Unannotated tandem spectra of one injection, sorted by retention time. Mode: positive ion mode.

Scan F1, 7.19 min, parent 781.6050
781.6158 [100]  776.5591 [58]  758.5557 [2]  746.6038 [4]  722.5455 [11]  640.5732 [6]  635.5412 [10]  601.5195 [4]  598.5526 [5]  576.5083 [2]  508.3711 [4]  507.3693 [2]  392.2932 [25]  385.2744 [58]  307.3004 [3]  294.3167 [5]

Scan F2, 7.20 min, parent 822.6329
822.6296 [100]  820.6241 [46]  798.5380 [2]  764.6080 [18]  763.6020 [3]  763.5239 [3]  762.6016 [56]  679.5649 [5]  639.5348 [2]  184.0733 [25]

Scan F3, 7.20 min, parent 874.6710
874.6653 [35]  822.6296 [100]  820.6257 [17]  764.6053 [13]  763.5190 [3]  762.6025 [20]  639.5350 [4]  601.5125 [3]  577.5211 [4]  575.5011 [3]  184.0728 [12]

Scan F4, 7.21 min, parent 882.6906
874.7962 [7]  874.6619 [66]  864.6771 [5]  856.6542 [3]  824.6132 [31]  822.6196 [100]  821.6486 [4]  820.6234 [17]  814.4991 [5]  764.6063 [18]  763.5283 [3]  762.6025 [19]  603.5384 [3]  601.5198 [8]  599.5042 [9]  577.5189 [5]  575.5019 [12]  184.0732 [6]

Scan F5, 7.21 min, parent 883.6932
883.6997 [100]  880.8611 [1]  874.7860 [1]  874.6636 [11]  874.5482 [1]  866.6151 [1]  865.6827 [15]  865.6184 [1]  864.6755 [2]  847.6732 [1]  847.6098 [1]  825.6172 [5]  824.6149 [11]  822.6285 [17]  820.6296 [3]  814.5003 [2]  769.5958 [2]  767.6317 [1]  764.6096 [2]  762.5977 [3]  759.5753 [1]  627.4606 [17]  625.5170 [1]  609.4410 [1]  605.4822 [1]  601.5162 [2]  600.5056 [2]  599.5057 [3]  589.4832 [15]  577.5207 [2]  575.5098 [3]  573.4962 [1]  529.3925 [1]  351.2536 [1]  277.2150 [5]  184.0725 [2]

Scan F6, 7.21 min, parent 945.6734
927.7247 [3]  910.7208 [30]  906.6815 [100]  892.7097 [7]  883.6955 [69]  882.6685 [14]  865.6980 [11]  837.6638 [3]  825.6216 [3]  786.5978 [4]  628.4685 [6]  627.4592 [13]  616.5034 [7]  615.5029 [5]  603.5350 [4]  601.5225 [5]  600.5077 [5]  589.4765 [11]  575.5057 [5]  551.5045 [3]  277.2163 [5]

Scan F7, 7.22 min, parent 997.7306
945.6969 [100]  910.7217 [14]  906.6787 [26]  892.7100 [3]  883.7007 [13]  883.6545 [4]  882.6722 [3]  628.4684 [6]  627.4578 [4]  616.4977 [5]  615.4985 [5]

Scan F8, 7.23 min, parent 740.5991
740.5974 [28]  728.5569 [100]  605.5509 [6]  587.5381 [17]  439.3058 [3]  390.2774 [31]  339.2895 [68]  337.2747 [4]

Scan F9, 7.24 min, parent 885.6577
867.6922 [10]  802.6202 [100]  801.6199 [4]  785.6428 [7]  785.5934 [7]  629.4736 [4]  591.4882 [3]  385.2753 [3]  184.0732 [6]

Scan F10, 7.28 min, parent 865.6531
847.6772 [4]  762.5993 [100]  184.0736 [72]

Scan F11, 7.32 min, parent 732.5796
732.5788 [31]  720.5552 [37]  599.4999 [7]  579.5339 [100]  435.3093 [6]  184.0737 [5]

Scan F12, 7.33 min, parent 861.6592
833.6479 [100]  796.5903 [15]  774.5744 [18]  655.5637 [50]  650.5842 [15]

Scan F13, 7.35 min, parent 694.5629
694.5588 [63]  677.5162 [4]  579.5307 [31]  575.5035 [30]  561.4942 [5]  558.5078 [12]  549.4774 [4]  541.4858 [7]  523.4728 [100]  519.3685 [14]  421.2913 [9]  397.2945 [7]  313.2747 [40]  285.2433 [32]

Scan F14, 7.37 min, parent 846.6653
846.6628 [39]  811.6629 [47]  788.6167 [100]  752.5234 [7]  628.5360 [4]  184.0732 [28]

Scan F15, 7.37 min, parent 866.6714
866.6709 [67]  846.6567 [39]  811.6655 [13]  811.6092 [10]  788.6167 [100]  577.5182 [4]  184.0732 [12]

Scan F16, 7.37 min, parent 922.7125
905.6602 [3]  904.6926 [4]  866.6660 [100]  864.6530 [3]  846.6581 [20]  811.6700 [7]  811.6134 [9]  788.6159 [63]  603.5345 [6]  601.5173 [5]  577.5161 [7]  575.5014 [6]

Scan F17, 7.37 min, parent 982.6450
922.6926 [69]  866.6680 [14]  788.6155 [100]  599.5027 [5]  184.0722 [7]

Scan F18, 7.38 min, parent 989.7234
982.7319 [100]  922.6955 [20]  866.6605 [5]  788.6159 [73]  599.4989 [4]  184.0732 [5]

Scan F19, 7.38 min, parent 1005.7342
989.7449 [100]  982.7374 [25]  982.6731 [8]  922.7038 [5]  788.6160 [15]

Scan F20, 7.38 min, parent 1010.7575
1010.7502 [100]  1005.7867 [72]  1005.6621 [4]  989.7272 [25]  982.7341 [4]  788.6201 [3]

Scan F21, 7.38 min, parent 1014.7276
1014.7277 [100]  1010.7518 [50]  1005.7657 [25]  989.7212 [3]  599.5056 [2]  577.5190 [2]  573.4832 [2]

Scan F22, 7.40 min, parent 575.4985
575.5042 [64]  566.5485 [5]  548.5414 [63]  530.5287 [9]  282.2792 [14]  264.2702 [100]  252.2707 [9]

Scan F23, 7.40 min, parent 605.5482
605.5493 [100]  587.5000 [2]  575.5037 [64]  566.5521 [3]  548.5403 [29]  530.5270 [3]  282.2811 [3]  264.2692 [23]  252.2685 [2]

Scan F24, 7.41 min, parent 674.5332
674.5355 [60]  668.5469 [100]  668.4612 [4]  658.5416 [69]  657.5104 [5]  641.5121 [14]  623.5103 [11]  605.5536 [11]  597.4854 [7]  575.5013 [5]  569.4591 [4]  549.4866 [89]  523.4617 [3]  423.3102 [6]  397.2959 [28]  395.2829 [24]  385.2715 [15]  379.2843 [14]  377.2699 [9]  369.2656 [9]  313.2751 [52]  311.2410 [6]  293.2279 [6]  283.2621 [3]

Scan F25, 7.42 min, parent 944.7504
944.7446 [74]  927.7171 [6]  909.7167 [17]  893.7174 [5]  891.7051 [10]  814.6344 [100]  627.4620 [5]  615.4946 [6]  184.0745 [22]

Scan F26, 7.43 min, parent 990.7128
973.7103 [3]  944.7368 [100]  944.6552 [10]  927.7227 [9]  926.7232 [6]  909.7141 [29]  893.7172 [6]  891.7079 [16]  875.7120 [6]  827.6393 [5]  814.6322 [57]  809.6290 [4]  645.4641 [4]  631.4941 [5]  629.4746 [4]  627.4633 [9]  617.5150 [4]  615.4993 [15]  614.4832 [5]  613.4787 [6]  603.5329 [3]  601.5208 [4]  599.5052 [11]  577.5161 [3]  575.5068 [23]  573.4890 [7]  551.5065 [3]  549.4897 [11]  491.3772 [5]  337.2748 [3]  277.2162 [4]

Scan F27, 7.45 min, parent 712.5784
712.5684 [51]  695.5714 [3]  694.5563 [13]  641.5590 [4]  641.5117 [53]  641.4296 [7]  624.6049 [13]  624.5195 [100]  623.5099 [4]  622.5415 [3]  607.4940 [5]  589.4956 [4]  588.5359 [11]  587.5037 [4]  584.5322 [4]  575.4962 [10]  549.4885 [28]  548.5253 [4]  547.4709 [38]  439.3118 [3]  421.2997 [5]  397.2937 [5]  379.2846 [52]  353.2702 [6]  337.2763 [4]  327.2553 [34]  313.2741 [24]  311.2535 [5]  311.2363 [7]

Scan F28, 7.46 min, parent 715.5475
715.5487 [100]  712.5667 [65]  712.5206 [5]  712.4938 [6]  697.5377 [5]  694.5828 [4]  694.5532 [6]  641.5493 [4]  641.5090 [41]  641.4488 [6]  624.6041 [13]  624.5204 [71]  622.5383 [7]  599.5049 [9]  588.5487 [4]  588.5295 [4]  587.5114 [3]  584.5182 [4]  575.5034 [28]  549.4859 [24]  547.4752 [25]  519.4434 [6]  467.3507 [4]  441.3517 [4]  440.3309 [4]  439.3069 [11]  421.2932 [9]  397.3014 [7]  379.2829 [26]  353.2657 [6]  337.2755 [4]  327.2532 [18]  313.2755 [11]  311.2582 [3]  311.2379 [6]  263.2376 [3]

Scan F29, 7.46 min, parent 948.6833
930.6913 [9]  913.7184 [6]  908.7062 [100]  908.6294 [6]  895.7299 [4]  891.7059 [4]  890.6872 [36]  879.7004 [3]  860.6009 [5]  628.4658 [6]  614.4874 [9]  613.4819 [5]  603.5298 [4]  601.5200 [4]  575.5054 [4]  549.4850 [3]

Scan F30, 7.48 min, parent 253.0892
253.0892 [6]  195.0361 [100]  134.9786 [3]  116.9689 [40]  59.0642 [43]

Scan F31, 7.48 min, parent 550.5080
435.3111 [39]  435.2787 [8]  265.2711 [5]  264.2725 [3]  253.0902 [9]  240.2423 [4]  195.0365 [100]

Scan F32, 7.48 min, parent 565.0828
565.0763 [6]  550.4901 [83]  435.3129 [8]  371.0540 [100]  329.0076 [11]  310.9958 [4]  195.0354 [35]

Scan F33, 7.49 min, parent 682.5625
682.5668 [44]  589.4775 [100]  589.4338 [6]  589.4019 [7]  565.0679 [6]  550.4916 [43]  549.4903 [24]  437.3313 [7]  411.3117 [10]  409.2935 [12]  395.0750 [5]  383.2781 [5]  371.0537 [64]  353.0412 [3]  329.0091 [10]  195.0361 [12]

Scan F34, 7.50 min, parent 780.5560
766.5884 [100]  721.4731 [3]  684.5601 [11]  639.5695 [14]  625.5538 [5]  577.5160 [28]  551.5018 [5]  493.3511 [6]  417.3356 [5]  406.3080 [9]  389.3020 [5]  388.2943 [3]  361.2753 [14]  339.2888 [7]

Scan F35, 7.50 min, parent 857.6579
857.6588 [64]  839.6638 [3]  824.6292 [100]  780.5870 [26]  766.5795 [14]  683.5804 [3]  577.5195 [8]  575.5017 [39]  549.4820 [4]  195.0346 [5]

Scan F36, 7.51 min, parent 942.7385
925.7083 [100]  924.7021 [24]  907.7018 [95]  906.6841 [4]  891.7062 [48]  889.6890 [14]  873.6954 [3]  857.6496 [4]  854.6197 [56]  853.6118 [8]  836.6100 [15]  824.6102 [7]  807.6132 [4]  766.5317 [9]  754.5311 [3]  741.5920 [4]  702.4976 [6]  645.4704 [5]  643.4552 [29]  631.4923 [22]  629.4765 [5]  627.4609 [22]  615.4954 [24]  613.4812 [48]  611.4665 [15]  609.4520 [3]  599.5016 [6]  597.4888 [10]  293.2114 [4]  277.2162 [17]

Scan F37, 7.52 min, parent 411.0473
411.0480 [10]  217.0183 [75]  195.0358 [100]

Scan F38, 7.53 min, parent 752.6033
752.5991 [100]  717.5684 [5]  710.5613 [30]  694.5613 [18]  611.5400 [2]  599.5057 [2]  579.5281 [2]  577.5178 [60]  575.5012 [20]  549.4857 [11]  479.3349 [3]  461.3244 [22]  439.3071 [4]  437.3135 [3]  437.2881 [3]  435.3102 [18]  421.2927 [5]  397.2944 [3]  392.2931 [5]  361.2729 [8]  339.2896 [4]  313.2739 [4]

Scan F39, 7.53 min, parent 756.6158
752.5993 [100]  721.5901 [5]  710.5750 [9]  694.5615 [8]  615.5660 [6]  577.5176 [79]  575.5027 [9]  551.4981 [5]  549.4872 [5]  483.3676 [10]  479.3306 [4]  461.3261 [23]  435.3115 [18]  392.2916 [5]  361.2737 [9]  339.2887 [5]  313.2748 [6]  184.0736 [3]

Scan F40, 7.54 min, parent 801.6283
801.6254 [100]  799.6639 [60]  799.5778 [5]  783.6068 [12]  773.6483 [14]  658.5801 [3]  632.5708 [3]  545.3815 [8]  527.3738 [2]  507.4065 [2]  184.0732 [15]

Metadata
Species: Rattus norvegicus
Preparation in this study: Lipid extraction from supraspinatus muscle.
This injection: setting: left shoulder; material: supraspinatus muscle; time: 60 days after surgery; health: rotator cuff tear
Project: Metabolomics Workbench ST000666 - GNPS - Rat Rotator Cuff Lipidomics
